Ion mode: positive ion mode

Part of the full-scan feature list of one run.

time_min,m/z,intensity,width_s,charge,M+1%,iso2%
1.18,366.097,2.3e1,6,-,-,-
1.18,432.995,2.2e1,5,-,-,-
1.18,460.180,1.4e1,6,-,-,-
1.19,139.039,3.5e1,6,-,-,-
1.19,230.986,2.8e1,6,-,-,-
1.20,544.086,3.6e1,4,-,-,-
1.20,115.046,1.9e1,2,-,-,-
1.20,123.055,1.4e1,7,-,-,-
1.21,720.006,1.6e1,4,-,-,-
1.23,276.109,7.6e1,4,-,-,-
1.23,739.100,3.1e1,8,-,-,-
1.24,486.000,1.9e1,6,-,-,-
1.25,275.984,5.3e1,9,-,-,-
1.25,128.953,1.4e1,4,-,-,-
1.26,836.055,1.8e1,3,-,-,-
1.26,141.963,1.8e1,10,-,-,-
1.26,158.959,1.4e1,9,-,-,-
1.27,351.055,1.3e1,3,-,-,-
1.28,396.019,5.8e1,14,-,-,-
1.29,396.015,5.5e1,5,-,-,-
1.29,275.988,5.1e1,7,-,-,-
1.29,145.053,2.7e1,6,-,-,-
1.29,305.987,2.3e1,3,-,-,-
1.29,588.019,2.1e1,13,-,-,-
1.29,113.972,1.3e1,4,-,-,-
1.29,116.076,1.3e1,4,-,-,-
1.29,425.989,1.2e1,3,-,-,-
1.29,414.032,1.5e1,4,-,-,-
1.29,175.116,1.2e1,4,-,-,-
1.31,152.058,6.5e1,4,-,-,-
1.31,397.018,2.7e1,4,-,-,-
1.31,138.061,1.6e1,8,-,-,-
1.32,101.030,1.8e1,5,-,-,-
1.32,728.082,1.7e1,5,-,-,-
1.33,503.177,5.9e1,3,-,-,-
1.33,711.073,2.9e1,2,-,-,-
1.33,706.122,2.8e1,2,-,-,-
1.33,112.055,2.5e1,4,-,-,-
1.33,130.090,2.5e1,4,-,-,-
1.33,189.040,1.5e1,5,-,-,-
1.33,738.099,1.2e1,6,-,-,-
1.34,744.049,2.6e1,4,-,-,-
1.36,139.005,3.9e1,7,-,-,-
1.37,147.075,2.2e1,4,-,-,-
1.37,102.061,1.4e1,4,-,-,-
1.38,141.967,2.4e1,2,-,-,-
1.38,130.975,1.2e1,6,-,-,-
1.39,407.987,3.5e1,4,-,-,-
1.39,486.017,1.5e1,3,-,-,-
1.39,147.038,1.2e1,3,-,-,-
1.39,115.043,1.1e1,4,-,-,-
1.40,492.146,3.2e1,5,-,-,-
1.40,127.045,3.2e1,11,-,-,-
1.40,570.016,1.6e1,8,-,-,-
1.40,277.025,6.0e1,9,-,-,-
1.40,287.953,1.7e1,4,-,-,-
1.40,453.939,1.1e1,4,-,-,-
1.41,365.085,4.5e1,7,-,-,-
1.41,269.962,2.8e1,5,-,-,-
1.41,134.047,2.0e1,7,-,-,-
1.42,158.962,1.5e1,3,-,-,-
1.42,490.132,1.1e1,4,-,-,-
1.43,401.932,3.3e1,5,-,-,-
1.43,407.977,3.1e1,3,-,-,-
1.43,151.068,2.3e1,5,-,-,-
1.44,104.060,5.7e1,5,-,-,-
1.45,175.024,4.7e1,6,-,-,-
1.45,123.050,6.8e1,14,-,-,-
1.45,141.964,2.4e1,6,-,-,-
1.45,449.962,1.6e1,2,-,-,-
1.48,383.058,3.0e1,5,-,-,-
1.48,320.137,2.8e1,3,-,-,-
1.49,425.976,2.0e1,4,-,-,-
1.50,125.028,3.1e1,6,-,-,-
1.51,589.033,4.7e1,6,-,-,-
1.51,113.031,4.0e1,8,-,-,-
1.51,450.958,3.6e1,5,-,-,-
1.51,227.013,3.4e1,6,-,-,-
1.51,405.970,2.6e1,5,-,-,-
1.51,275.978,1.3e1,5,-,-,-
1.51,182.079,1.2e1,4,-,-,-
1.51,143.035,2.9e1,6,-,-,-
1.51,141.019,2.5e1,9,-,-,-
1.51,145.052,1.9e1,2,-,-,-
1.51,189.038,1.4e1,5,-,-,-
1.52,449.951,4.1e1,5,-,-,-
1.52,123.009,1.2e1,5,-,-,-
1.53,588.030,3.7e1,5,-,-,-
1.53,426.985,1.8e1,4,-,-,-
1.54,408.996,6.6e1,6,-,-,-
1.54,157.014,4.5e1,9,-,-,-
1.54,544.046,3.4e1,5,-,-,-
1.54,147.033,2.7e1,5,-,-,-
1.54,591.023,1.9e1,4,1,52,-
1.54,557.089,1.4e1,4,-,-,-
1.54,245.950,1.1e1,4,-,-,-
1.55,409.007,6.1e1,5,-,-,-
1.55,187.109,1.6e1,7,-,-,-
1.55,102.059,1.5e1,4,-,-,-
1.55,113.969,1.5e1,12,-,-,-
